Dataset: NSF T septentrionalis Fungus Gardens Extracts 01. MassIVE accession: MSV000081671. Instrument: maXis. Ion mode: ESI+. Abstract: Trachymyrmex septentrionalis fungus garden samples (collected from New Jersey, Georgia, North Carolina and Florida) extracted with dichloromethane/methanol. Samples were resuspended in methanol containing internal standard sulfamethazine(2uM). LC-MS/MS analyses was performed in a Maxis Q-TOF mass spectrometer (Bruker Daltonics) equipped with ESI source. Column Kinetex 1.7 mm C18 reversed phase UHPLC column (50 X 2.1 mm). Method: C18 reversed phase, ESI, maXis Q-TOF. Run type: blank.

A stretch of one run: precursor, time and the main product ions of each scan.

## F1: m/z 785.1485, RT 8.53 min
184.0770 [17];
195.0023 [12];
205.0184 [13];
208.0003 [13];
223.0629 [7];
268.9709 [8];
271.0201 [11];
337.2774 [7];
339.2947 [7];
358.0761 [13];
359.0282 [8];
360.0435 [11];
402.9851 [12];
418.0409 [13];
419.0284 [11];
421.1181 [9];
425.2742 [10];
426.3148 [8];
432.0909 [10];
439.2597 [7];
467.2154 [7];
469.2551 [8];
475.0091 [10];
489.3427 [11];
524.3579 [7];
549.0535 [14];
550.6561 [12];
651.5436 [7];
666.1852 [7];
727.4648 [7];
728.8361 [9];
739.4724 [8];
740.4450 [9];
741.4802 [10];
751.5534 [9];
785.1483 [100]

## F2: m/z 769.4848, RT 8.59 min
194.9992 [31];
197.0797 [13];
207.0249 [14];
237.2168 [8];
327.0343 [7];
357.0730 [11];
359.2842 [11];
371.0339 [11];
373.2838 [12];
413.2751 [8];
436.2587 [10];
479.0067 [17];
499.2308 [10];
504.3530 [12];
529.2938 [9];
545.3392 [9];
589.5609 [12];
603.5443 [10];
611.9886 [10];
613.9561 [9];
625.5143 [7];
698.4541 [7];
711.5270 [100];
712.5283 [47];
713.5278 [7];
713.5669 [11];
714.5277 [8];
722.4471 [10];
723.4944 [14];
729.4865 [11];
736.5473 [16];
749.6093 [10];
751.5807 [7];
751.7492 [8];
767.4749 [13];
767.5215 [10]

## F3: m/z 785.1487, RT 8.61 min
167.9808 [2];
184.0707 [11];
223.0605 [8];
223.1187 [2];
269.1035 [2];
280.2383 [2];
282.0452 [2];
286.0173 [3];
287.0079 [4];
298.0916 [3];
300.0607 [2];
303.0112 [2];
320.0732 [3];
341.0292 [2];
342.0188 [2];
342.0548 [3];
355.0666 [4];
356.0691 [9];
357.0721 [3];
359.0278 [5];
359.0582 [3];
363.0215 [3];
379.1508 [2];
385.8453 [2];
415.0406 [2];
417.0306 [3];
418.0448 [4];
419.9989 [2];
432.0718 [2];
478.0069 [2];
490.0784 [3];
702.4006 [2];
726.5447 [3];
751.5419 [4];
767.5881 [2];
785.1436 [100]

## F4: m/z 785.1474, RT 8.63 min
184.0756 [7];
225.0384 [8];
225.0591 [9];
259.0194 [8];
267.9955 [5];
283.0383 [4];
286.0116 [7];
301.0386 [5];
302.0424 [5];
304.0465 [4];
344.9781 [6];
348.9689 [5];
357.0630 [7];
358.0488 [5];
359.0248 [5];
359.0529 [4];
360.0135 [4];
361.0247 [4];
368.7369 [6];
375.1754 [4];
402.9668 [5];
415.0277 [5];
417.0461 [9];
418.0318 [7];
418.9987 [5];
419.9949 [9];
431.0841 [4];
473.0411 [5];
489.0527 [7];
491.0521 [6];
551.5209 [4];
598.4807 [4];
601.5535 [5];
669.5037 [7];
726.5474 [6];
785.1471 [100]

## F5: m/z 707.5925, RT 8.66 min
223.0635 [44];
225.0373 [19];
225.0625 [14];
227.0258 [15];
237.2170 [12];
239.2342 [13];
251.1996 [21];
263.2463 [14];
283.0313 [22];
290.1179 [16];
299.0613 [37];
300.0590 [15];
301.0574 [17];
350.3161 [15];
355.0760 [33];
356.0723 [39];
358.0623 [13];
359.0263 [12];
359.3026 [23];
377.3202 [100];
378.3024 [28];
380.2688 [17];
387.2556 [15];
391.2405 [15];
394.3047 [17];
395.3289 [53];
396.3256 [23];
397.3457 [14];
413.2780 [15];
413.3365 [38];
441.2152 [14];
537.4905 [15];
541.2593 [16];
563.5079 [14];
564.4985 [21];
584.4820 [14]

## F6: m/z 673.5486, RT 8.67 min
184.0699 [11];
224.0717 [14];
225.0508 [9];
262.1280 [9];
267.9896 [7];
298.8243 [15];
310.2904 [9];
336.3233 [15];
344.9729 [12];
351.3152 [13];
352.3082 [15];
353.2910 [13];
354.3000 [7];
355.3045 [11];
356.0539 [7];
357.0541 [13];
357.3054 [7];
369.3242 [9];
370.3080 [7];
372.1223 [8];
373.2825 [7];
374.2668 [10];
395.3319 [35];
400.9271 [11];
414.3411 [9];
482.9932 [8];
515.2501 [8];
543.1960 [13];
559.4675 [30];
575.4829 [11];
576.5092 [8];
580.7643 [8];
656.5183 [20];
657.5593 [7];
671.5443 [10];
673.5493 [100]

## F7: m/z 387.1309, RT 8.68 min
179.1506 [6];
225.0488 [6];
226.0443 [4];
265.0374 [6];
281.0529 [55];
282.0458 [6];
283.0335 [25];
285.0194 [3];
299.0615 [100];
300.0592 [36];
301.0640 [13];
302.1969 [3];
318.0839 [3];
323.0477 [5];
341.2160 [4];
384.2627 [10];
384.3247 [3]

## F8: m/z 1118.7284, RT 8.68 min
221.1410 [9];
300.2921 [9];
313.2668 [13];
315.1515 [12];
393.1694 [20];
443.2468 [21];
465.2915 [9];
465.3171 [13];
537.4843 [10];
549.1998 [9];
549.4985 [13];
563.5040 [13];
577.5148 [12];
660.3733 [10];
666.9049 [13];
667.5495 [10];
678.6417 [13];
688.3943 [13];
694.6614 [16];
695.6684 [15];
695.7439 [11];
696.6481 [100];
697.6476 [68];
698.6725 [16];
711.5250 [12];
715.6775 [10];
741.5273 [9];
805.4432 [10];
870.8906 [10];
903.2795 [11];
935.5613 [10];
1017.4839 [10];
1043.0361 [10];
1053.6024 [13];
1059.4692 [10];
1111.8545 [9]

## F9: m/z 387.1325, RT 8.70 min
207.0318 [5];
214.9826 [3];
225.0423 [12];
226.0460 [4];
265.0193 [3];
266.0207 [3];
267.0020 [3];
278.0705 [2];
281.0504 [29];
282.0502 [10];
283.0325 [28];
284.0323 [4];
289.2793 [2];
299.0613 [100];
299.1522 [2];
300.0618 [22];
301.0590 [13];
302.0586 [4]

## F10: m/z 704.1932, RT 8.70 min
207.0336 [5];
223.0647 [60];
224.0634 [7];
225.0386 [19];
247.0082 [4];
266.9970 [5];
268.9739 [7];
269.9843 [6];
281.0505 [11];
283.0502 [8];
285.0074 [17];
286.0100 [5];
297.0812 [10];
299.0600 [71];
300.0585 [16];
301.0574 [16];
341.0126 [13];
355.0700 [100];
356.0759 [20];
357.0632 [14];
359.0266 [41];
360.0287 [12];
361.0224 [5];
371.0999 [4];
373.0760 [5];
374.0826 [9];
377.3137 [5];
378.3178 [6];
395.3253 [11];
429.0903 [35];
430.0913 [23];
431.0873 [9];
447.0966 [6];
561.4800 [4];
563.4968 [6];
564.5022 [8]

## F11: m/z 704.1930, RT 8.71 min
207.0306 [12];
209.0094 [5];
223.0639 [72];
224.0657 [8];
225.0412 [24];
226.0422 [8];
268.9924 [4];
281.0525 [14];
282.0533 [4];
283.0395 [4];
285.0103 [13];
286.0146 [7];
297.0795 [5];
299.0614 [76];
300.0599 [15];
301.0633 [7];
303.0211 [4];
341.0161 [12];
342.0224 [7];
355.0705 [100];
356.0713 [34];
357.0656 [20];
358.0701 [4];
359.0293 [42];
360.0268 [7];
361.0247 [7];
373.0788 [14];
374.0793 [5];
377.3184 [4];
378.2992 [4];
395.3219 [8];
429.0883 [32];
430.0863 [21];
431.0869 [8];
432.1066 [4];
563.4970 [4]

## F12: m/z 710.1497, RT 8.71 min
223.0652 [5];
225.0489 [5];
227.0359 [6];
281.0522 [6];
283.0178 [2];
283.0469 [3];
289.1790 [3];
299.0615 [4];
300.0655 [7];
301.0732 [6];
321.0575 [3];
327.3003 [3];
333.3190 [3];
344.0245 [3];
355.0755 [6];
356.0763 [3];
357.0683 [9];
357.1205 [2];
358.0695 [8];
359.0578 [3];
362.0275 [2];
375.0808 [2];
377.3122 [5];
378.3074 [8];
379.2896 [2];
379.3448 [2];
395.3325 [11];
397.3296 [3];
413.2735 [5];
424.3355 [2];
430.0839 [4];
431.0769 [6];
549.4891 [4];
575.4451 [2];
707.5886 [4];
710.1488 [100]

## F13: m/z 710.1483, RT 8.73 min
223.0633 [12];
226.0616 [4];
240.1556 [5];
269.9926 [5];
283.0612 [5];
285.0070 [5];
288.0059 [4];
299.0577 [4];
300.0631 [12];
301.0615 [10];
302.0486 [4];
303.0140 [4];
307.2560 [5];
355.0731 [6];
357.0663 [12];
359.0657 [6];
359.3205 [4];
360.3094 [5];
361.0285 [4];
377.3202 [20];
378.3044 [12];
379.3100 [4];
382.1898 [4];
395.3277 [13];
396.3242 [7];
403.2915 [4];
412.3123 [4];
413.2746 [13];
420.0334 [5];
469.3200 [4];
549.5063 [4];
550.4919 [5];
582.0471 [4];
707.5966 [6];
708.5681 [6];
710.1516 [100]

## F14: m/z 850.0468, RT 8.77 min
184.0686 [3];
254.8835 [3];
262.1471 [3];
271.1531 [4];
343.2188 [3];
470.6646 [3];
487.0366 [3];
503.7196 [3];
514.3647 [3];
537.3265 [3];
597.4987 [4];
616.4088 [3];
631.5718 [3];
632.5250 [3];
655.9606 [3];
663.1085 [3];
676.9608 [3];
691.5723 [2];
696.5123 [3];
697.5480 [3];
709.1581 [6];
710.1293 [3];
711.5156 [6];
712.5156 [2];
718.5904 [3];
721.5557 [3];
765.9157 [2];
789.1378 [3];
792.1171 [3];
808.0038 [100];
808.0941 [12];
808.9996 [12];
809.4005 [3];
811.0059 [3];
847.6077 [4];
848.5132 [4]

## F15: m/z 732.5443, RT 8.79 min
199.1040 [23];
223.0749 [16];
247.0434 [16];
267.2672 [19];
285.0127 [12];
301.0539 [10];
312.2608 [15];
331.2079 [12];
351.3080 [9];
360.3183 [11];
381.3297 [17];
383.3333 [14];
400.9883 [12];
413.2778 [35];
435.3105 [13];
482.3285 [9];
501.3169 [11];
537.4722 [12];
551.4971 [12];
563.0832 [9];
563.5038 [20];
564.2088 [18];
589.1547 [9];
589.5236 [29];
590.5371 [9];
591.5297 [68];
592.5319 [17];
595.5397 [14];
626.7918 [14];
695.5292 [100];
696.5464 [44];
697.5539 [14];
698.6158 [10];
714.5596 [14];
727.2811 [10];
729.5992 [14]

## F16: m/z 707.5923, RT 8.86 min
223.0644 [62];
225.0409 [34];
226.0488 [29];
227.0243 [27];
266.9963 [31];
267.9992 [23];
287.0072 [25];
303.0211 [30];
325.2758 [25];
341.0269 [27];
355.0688 [100];
355.2558 [21];
356.0650 [62];
358.0654 [34];
359.0375 [58];
359.3024 [32];
360.0315 [26];
362.0221 [23];
377.3112 [73];
378.3035 [86];
395.3242 [72];
411.3207 [26];
413.3304 [46];
415.0547 [25];
429.0945 [28];
430.1111 [54];
431.0887 [45];
466.2922 [23];
467.8146 [23];
563.5076 [46];
564.5053 [40];
621.5449 [25];
669.5079 [25];
704.3804 [23];
704.5569 [22];
707.5912 [92]

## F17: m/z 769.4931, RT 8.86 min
195.0082 [20];
223.0444 [14];
225.0392 [17];
241.1000 [10];
258.1484 [8];
265.2469 [8];
293.2095 [10];
335.2777 [11];
343.0006 [10];
350.6606 [15];
358.1819 [11];
395.2554 [10];
427.2832 [9];
441.2313 [10];
460.9508 [11];
469.3587 [10];
519.4713 [9];
538.4434 [13];
576.5041 [9];
577.4360 [9];
604.5338 [15];
625.5142 [19];
626.5231 [16];
629.5464 [9];
634.9331 [10];
643.5231 [12];
654.4413 [10];
694.5978 [10];
709.1539 [13];
711.4626 [11];
711.5209 [100];
712.5299 [41];
713.5060 [9];
723.4998 [14];
767.6680 [11];
769.4980 [9]

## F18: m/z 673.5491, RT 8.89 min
227.1253 [7];
265.2569 [7];
286.0068 [6];
331.3073 [12];
351.3001 [6];
353.2881 [13];
354.2877 [6];
370.3055 [11];
371.3159 [5];
377.3231 [14];
378.3185 [6];
383.2497 [7];
388.3238 [5];
392.3002 [12];
394.2994 [6];
395.3292 [8];
397.3518 [7];
413.3450 [14];
483.3476 [6];
506.3620 [6];
535.4803 [7];
547.2869 [5];
548.6476 [7];
557.3451 [7];
561.4673 [11];
575.5020 [5];
618.4268 [6];
624.5663 [5];
655.5234 [7];
657.5311 [5];
659.5962 [10];
669.5702 [8];
670.4407 [5];
670.5640 [10];
670.9482 [8];
673.5459 [100]

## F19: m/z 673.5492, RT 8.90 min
230.0972 [7];
239.2285 [7];
250.0650 [10];
334.2960 [10];
335.2942 [13];
352.3139 [15];
353.3138 [18];
354.2932 [7];
356.3400 [7];
357.1979 [7];
365.2333 [7];
370.3088 [6];
374.2687 [7];
377.1987 [8];
377.3169 [8];
377.3955 [8];
391.2880 [10];
395.3257 [38];
397.3418 [6];
399.2802 [7];
409.2409 [6];
469.3507 [13];
536.4056 [7];
557.4440 [12];
559.4688 [18];
560.4625 [17];
561.2571 [9];
577.5313 [7];
604.5403 [6];
608.4197 [10];
655.5458 [7];
656.5298 [16];
657.1982 [6];
670.5616 [17];
671.5228 [11];
673.5507 [100]

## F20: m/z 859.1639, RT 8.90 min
215.1820 [16];
224.0523 [13];
239.0980 [11];
252.9850 [15];
262.9565 [12];
267.9048 [11];
290.9391 [14];
291.0499 [20];
299.2819 [11];
343.0117 [16];
355.0616 [19];
359.0282 [13];
370.1401 [16];
374.0764 [12];
397.4055 [13];
401.9816 [12];
415.0430 [12];
417.0464 [14];
432.0786 [11];
505.1944 [14];
505.2352 [14];
553.0031 [12];
563.1911 [12];
564.5035 [15];
566.0842 [12];
568.0683 [13];
573.3064 [12];
590.5815 [14];
689.5693 [15];
690.5416 [22];
711.5154 [15];
741.5270 [13];
794.5628 [11];
839.5488 [11];
857.5618 [20];
859.1559 [100]

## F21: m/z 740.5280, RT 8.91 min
169.0733 [12];
199.1450 [9];
237.2152 [14];
239.2436 [10];
308.3028 [19];
310.2207 [12];
334.1681 [8];
337.2664 [10];
339.2806 [10];
346.1299 [7];
413.2115 [8];
491.9109 [7];
521.3778 [7];
551.4952 [10];
575.5153 [11];
576.5132 [10];
577.5188 [13];
579.5450 [7];
597.4902 [7];
598.4852 [12];
599.4984 [13];
601.5087 [13];
603.4642 [7];
603.5363 [100];
604.5456 [8];
604.8572 [10];
644.3860 [7];
661.6765 [15];
697.4953 [13];
698.4936 [7];
700.0220 [13];
737.5168 [8];
737.6096 [13];
738.5021 [11];
738.5508 [8];
738.6314 [31]

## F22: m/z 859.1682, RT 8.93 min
210.1185 [6];
223.0611 [7];
225.0435 [12];
253.0279 [6];
267.0032 [7];
282.0519 [7];
299.0853 [6];
310.3096 [5];
330.2198 [6];
356.0690 [6];
373.0744 [5];
395.9758 [9];
396.9642 [8];
418.9962 [10];
419.0401 [5];
420.0005 [6];
432.0825 [6];
450.3069 [7];
477.0077 [6];
484.1821 [7];
489.0590 [9];
491.0510 [12];
500.6086 [6];
566.8023 [8];
585.1332 [6];
624.1237 [6];
637.1306 [5];
639.1060 [6];
663.5363 [8];
689.5497 [9];
690.5545 [6];
699.5500 [6];
703.5450 [7];
715.5621 [7];
837.4232 [6];
859.1663 [100]

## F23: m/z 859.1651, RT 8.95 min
225.0373 [7];
239.0961 [4];
240.0778 [4];
285.0073 [6];
295.2773 [4];
316.8170 [4];
334.0190 [4];
342.0034 [5];
355.0749 [11];
359.0303 [7];
363.0232 [4];
374.0806 [4];
400.9897 [4];
401.9873 [5];
402.9841 [5];
419.9986 [4];
434.2269 [4];
444.2410 [4];
461.9536 [4];
476.0061 [5];
477.0066 [7];
489.0602 [4];
491.0612 [5];
493.0452 [4];
505.0824 [5];
508.0827 [5];
524.4819 [4];
530.2268 [5];
551.0125 [5];
564.0868 [4];
689.5498 [16];
690.5518 [7];
700.0624 [4];
767.4922 [4];
842.3927 [4];
859.1637 [100]

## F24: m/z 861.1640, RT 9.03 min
216.1401 [4];
221.0931 [6];
223.0636 [5];
226.0609 [5];
297.0817 [5];
357.0734 [4];
359.0416 [9];
369.3116 [7];
376.9449 [5];
417.0294 [5];
418.0402 [5];
419.0509 [4];
441.2362 [6];
477.0251 [7];
491.0695 [4];
491.3680 [5];
496.1933 [5];
507.1071 [6];
510.0850 [6];
518.6204 [4];
545.3654 [6];
617.5432 [5];
649.5583 [6];
667.5484 [4];
689.5340 [7];
693.5870 [8];
712.5224 [4];
716.5667 [9];
719.4409 [4];
722.5499 [5];
724.4659 [4];
726.5161 [5];
769.4086 [4];
780.8347 [5];
859.1595 [100];
861.1653 [88]

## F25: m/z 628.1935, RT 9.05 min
207.0322 [5];
209.0115 [5];
223.0637 [36];
224.0632 [4];
225.0438 [30];
226.0447 [7];
227.0299 [8];
228.0281 [4];
267.0014 [20];
267.9973 [4];
268.9753 [8];
281.0534 [12];
282.0524 [3];
285.0088 [46];
286.0059 [3];
287.0044 [4];
299.0608 [60];
300.0616 [15];
303.0204 [18];
305.0215 [3];
341.0167 [12];
342.0210 [6];
343.0180 [7];
351.3032 [3];
355.0687 [100];
356.0714 [48];
357.0651 [15];
359.0280 [36];
360.0255 [12];
361.0241 [12];
371.1092 [12];
373.0752 [7];
374.0872 [4];
416.0359 [3];
429.0843 [8];
430.0834 [4]

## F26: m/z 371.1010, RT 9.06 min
178.9649 [7];
222.9315 [4];
223.0233 [5];
225.0407 [4];
237.0828 [3];
250.9729 [4];
265.0342 [4];
266.0150 [3];
266.9962 [54];
267.9940 [8];
268.9804 [44];
269.9826 [12];
270.9775 [5];
281.0485 [23];
283.0332 [4];
285.0094 [100];
286.0088 [22];
287.0103 [18];
288.0108 [3];
288.9593 [3];
290.9438 [3];
295.0483 [4];
299.0608 [37];
300.0592 [15];
301.0631 [6];
303.0175 [14];
309.1870 [3];
340.0368 [3];
368.4330 [3];
369.3023 [3];
369.4296 [5]

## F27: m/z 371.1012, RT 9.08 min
225.0470 [2];
225.1186 [4];
226.0358 [3];
240.1545 [2];
240.9520 [3];
248.9902 [2];
250.9650 [9];
258.9623 [2];
261.9612 [2];
265.0220 [10];
266.0175 [3];
266.9988 [62];
268.0027 [5];
268.9799 [30];
269.9818 [7];
270.9684 [9];
281.0523 [28];
282.0516 [5];
283.0322 [12];
284.0265 [5];
285.0100 [100];
286.0093 [26];
287.0044 [13];
291.9450 [2];
299.0630 [61];
299.1135 [3];
300.0647 [12];
301.0579 [5];
303.0214 [21];
304.0443 [2];
304.0788 [3];
341.0375 [2];
368.4304 [3]

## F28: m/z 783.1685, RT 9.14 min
184.0745 [17];
195.0077 [6];
223.0577 [9];
225.0398 [4];
258.9624 [4];
281.0482 [4];
281.2806 [4];
282.0500 [4];
283.0515 [4];
285.0131 [5];
286.0090 [7];
287.0070 [8];
290.0110 [4];
297.0749 [5];
299.0557 [4];
300.0715 [7];
301.0601 [6];
303.0250 [4];
355.0675 [12];
356.0697 [17];
357.0629 [13];
358.0840 [5];
358.9337 [4];
360.3275 [4];
371.1068 [7];
372.0990 [9];
377.0784 [6];
420.9964 [4];
469.2501 [6];
545.9969 [4];
572.3596 [4];
574.4872 [5];
583.4573 [4];
652.5662 [4];
779.7092 [5];
783.1624 [100]

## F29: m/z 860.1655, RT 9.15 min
217.1212 [4];
223.0652 [7];
224.0609 [5];
239.1008 [5];
252.9631 [4];
286.0131 [3];
299.0572 [5];
341.0194 [3];
342.0189 [7];
343.0145 [3];
346.9773 [3];
356.0736 [5];
357.0644 [5];
362.0352 [4];
373.0889 [4];
374.1084 [4];
375.0768 [4];
390.3342 [4];
401.9818 [3];
417.0255 [4];
430.0997 [5];
475.9994 [4];
477.0706 [4];
479.0731 [3];
485.0079 [4];
505.7707 [4];
561.4887 [3];
669.4785 [4];
699.5975 [3];
711.5222 [3];
715.5676 [3];
739.5605 [3];
769.6041 [3];
842.1750 [3];
857.4331 [3];
860.1628 [100]

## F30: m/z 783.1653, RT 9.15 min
184.0719 [19];
219.0036 [6];
225.0645 [5];
226.0398 [8];
267.0042 [6];
281.0572 [6];
284.8153 [7];
292.2344 [5];
298.0804 [9];
300.0556 [7];
340.2148 [5];
355.0695 [14];
356.0791 [11];
357.0643 [11];
358.0666 [6];
365.1600 [5];
372.1005 [5];
374.0722 [9];
401.2408 [5];
404.9783 [6];
426.2766 [6];
432.0778 [6];
443.0262 [7];
445.3292 [7];
476.4086 [6];
503.3935 [6];
556.7280 [5];
578.1255 [6];
591.5516 [6];
597.4771 [8];
663.3469 [6];
694.9985 [6];
699.9680 [8];
711.3033 [8];
725.5413 [14];
783.1684 [100]

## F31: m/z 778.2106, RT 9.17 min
184.0736 [13];
207.0661 [15];
210.0124 [11];
210.0745 [12];
223.0623 [52];
225.0419 [16];
265.2519 [12];
269.0017 [14];
271.0115 [12];
271.1558 [12];
281.0478 [23];
284.8136 [13];
287.0100 [18];
299.0632 [45];
339.2814 [13];
353.0873 [17];
355.0699 [100];
356.0705 [20];
357.0676 [24];
371.3041 [11];
373.0750 [20];
429.0864 [22];
430.0811 [19];
465.2130 [12];
493.4011 [12];
498.1490 [13];
523.4722 [11];
556.1518 [13];
577.5737 [11];
584.4581 [12];
676.3445 [11];
693.9948 [57];
694.9832 [16];
739.4724 [15];
762.6923 [11];
775.5223 [13]

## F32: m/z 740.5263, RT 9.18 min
219.2213 [6];
223.0539 [8];
241.0659 [5];
247.2431 [10];
265.2527 [19];
275.2027 [5];
281.0157 [5];
401.1952 [4];
401.2316 [7];
413.2596 [7];
423.3191 [6];
473.3571 [6];
496.3259 [8];
509.0927 [8];
512.2524 [5];
525.4145 [5];
549.5115 [5];
564.5000 [5];
567.5168 [5];
575.4941 [12];
578.5251 [6];
599.4359 [8];
599.4861 [12];
600.5046 [10];
601.5244 [11];
603.5343 [100];
604.5366 [15];
695.4527 [7];
695.5097 [6];
703.3888 [5];
720.7186 [4];
723.6783 [7];
736.6099 [5];
737.3682 [6];
737.5340 [5];
738.5494 [7]

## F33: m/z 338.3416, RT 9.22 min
177.1745 [13];
181.1535 [19];
184.1711 [29];
198.1873 [12];
205.1951 [37];
210.1902 [18];
214.2192 [13];
223.2047 [10];
226.2579 [23];
233.2295 [8];
238.2229 [15];
240.2343 [22];
242.2685 [15];
247.2456 [13];
254.2460 [9];
254.2946 [15];
256.2660 [100];
257.2573 [11];
261.2525 [13];
262.2645 [11];
264.2694 [15];
265.2488 [13];
266.2511 [11];
279.2724 [9];
280.2752 [17];
282.2796 [17];
294.3125 [15];
296.3261 [86];
297.3419 [12];
303.3030 [43];
304.3091 [8];
320.3287 [35];
321.3263 [24];
338.3386 [67]

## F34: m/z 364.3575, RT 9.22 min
180.1720 [10];
212.2009 [9];
231.8727 [5];
240.2671 [13];
241.2290 [10];
247.2419 [12];
252.0577 [9];
265.2544 [19];
282.2802 [30];
282.3168 [10];
283.2906 [12];
364.3612 [100]

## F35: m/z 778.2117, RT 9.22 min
223.0645 [62];
224.0631 [7];
225.0435 [41];
226.0419 [5];
227.0175 [3];
266.9946 [5];
281.0506 [17];
282.0465 [4];
285.0121 [16];
297.0813 [6];
298.0844 [4];
299.0635 [100];
300.0617 [21];
301.0602 [13];
303.0227 [7];
303.0474 [3];
341.0182 [12];
355.0700 [95];
356.0686 [40];
357.0666 [19];
359.0296 [35];
360.0354 [9];
361.0295 [9];
371.1051 [11];
373.0859 [15];
374.0826 [4];
415.0424 [5];
417.0466 [3];
429.0874 [36];
430.0904 [14];
431.0813 [8];
432.0865 [3];
445.1260 [4];
447.1031 [3];
694.0004 [10];
694.9847 [3]

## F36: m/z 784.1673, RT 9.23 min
184.0678 [4];
207.9924 [3];
223.0677 [5];
224.0650 [4];
225.0618 [4];
226.0628 [2];
270.9904 [2];
281.0499 [4];
282.0508 [3];
283.0410 [3];
285.0113 [3];
286.0117 [2];
287.0026 [4];
299.0560 [4];
300.0595 [3];
301.0596 [5];
302.0634 [3];
343.0126 [3];
355.0697 [6];
356.0735 [5];
357.0682 [18];
358.0667 [4];
359.0648 [3];
360.0677 [2];
361.0246 [2];
371.0960 [3];
374.0840 [2];
375.0828 [2];
377.0219 [2];
429.0902 [3];
431.0853 [7];
432.1028 [3];
433.0891 [2];
554.9122 [2];
781.5909 [2];
784.1682 [100]

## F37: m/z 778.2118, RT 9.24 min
184.0730 [6];
209.0157 [4];
223.0635 [57];
224.0691 [3];
225.0438 [18];
226.0468 [5];
227.0314 [5];
266.9975 [4];
281.0488 [17];
282.0525 [4];
283.0363 [5];
284.0312 [4];
285.0112 [10];
286.0168 [3];
297.0825 [7];
299.0621 [55];
300.0655 [18];
301.0561 [6];
303.0186 [5];
341.0176 [15];
342.0146 [9];
343.0195 [4];
344.0009 [3];
355.0698 [100];
356.0697 [45];
357.0720 [11];
359.0310 [29];
360.0282 [10];
371.1054 [11];
373.0784 [13];
374.0825 [5];
375.0709 [3];
429.0875 [39];
430.0892 [7];
431.0851 [8];
694.9931 [3]

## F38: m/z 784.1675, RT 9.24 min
184.0738 [12];
203.1016 [3];
223.0650 [5];
224.0616 [4];
224.1080 [3];
225.0401 [6];
234.0756 [2];
267.0102 [2];
282.0539 [2];
297.0536 [3];
299.0643 [13];
300.0650 [4];
301.0578 [5];
303.0602 [4];
325.1952 [3];
342.0301 [3];
343.0213 [4];
355.0659 [6];
356.0702 [10];
357.0660 [13];
358.0700 [13];
359.0319 [4];
360.0307 [4];
360.3228 [3];
361.0297 [4];
373.1306 [2];
416.0460 [2];
430.0892 [6];
431.0790 [3];
432.0955 [7];
472.1700 [3];
477.7168 [3];
594.0814 [3];
647.4252 [2];
741.3141 [2];
784.1671 [100]

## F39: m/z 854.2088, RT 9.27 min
223.0646 [33];
225.0477 [19];
281.0522 [30];
285.0111 [33];
297.0803 [16];
299.0619 [60];
300.0606 [14];
341.0177 [24];
342.0169 [19];
343.0123 [14];
344.9840 [17];
355.0702 [93];
356.0704 [53];
357.0508 [66];
358.0511 [28];
359.0266 [98];
360.0281 [36];
361.0310 [24];
371.1148 [12];
372.1039 [12];
400.9789 [11];
415.0382 [100];
416.0354 [36];
417.0354 [14];
419.0026 [27];
419.9956 [11];
429.0880 [16];
430.0930 [15];
431.0763 [21];
475.0004 [30];
477.0032 [17];
489.0567 [23];
490.0591 [15];
563.0671 [10];
807.9960 [33];
808.9904 [12]

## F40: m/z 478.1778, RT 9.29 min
207.0297 [7];
221.0877 [15];
222.1061 [7];
223.0614 [10];
224.0750 [8];
225.0433 [50];
226.0507 [8];
239.0984 [17];
247.0115 [7];
249.7205 [6];
250.0079 [10];
252.9650 [6];
266.9974 [10];
267.9951 [6];
268.9782 [6];
281.0504 [40];
282.0539 [6];
283.0287 [13];
284.0430 [12];
285.0067 [26];
286.0130 [7];
287.0017 [5];
298.1303 [7];
299.0619 [100];
300.0560 [11];
301.0592 [14];
302.0546 [10];
303.0396 [10];
305.0162 [5];
306.0324 [10];
319.0166 [7];
324.0649 [6];
346.1396 [5];
355.0705 [26];
356.0725 [9];
357.0497 [6]
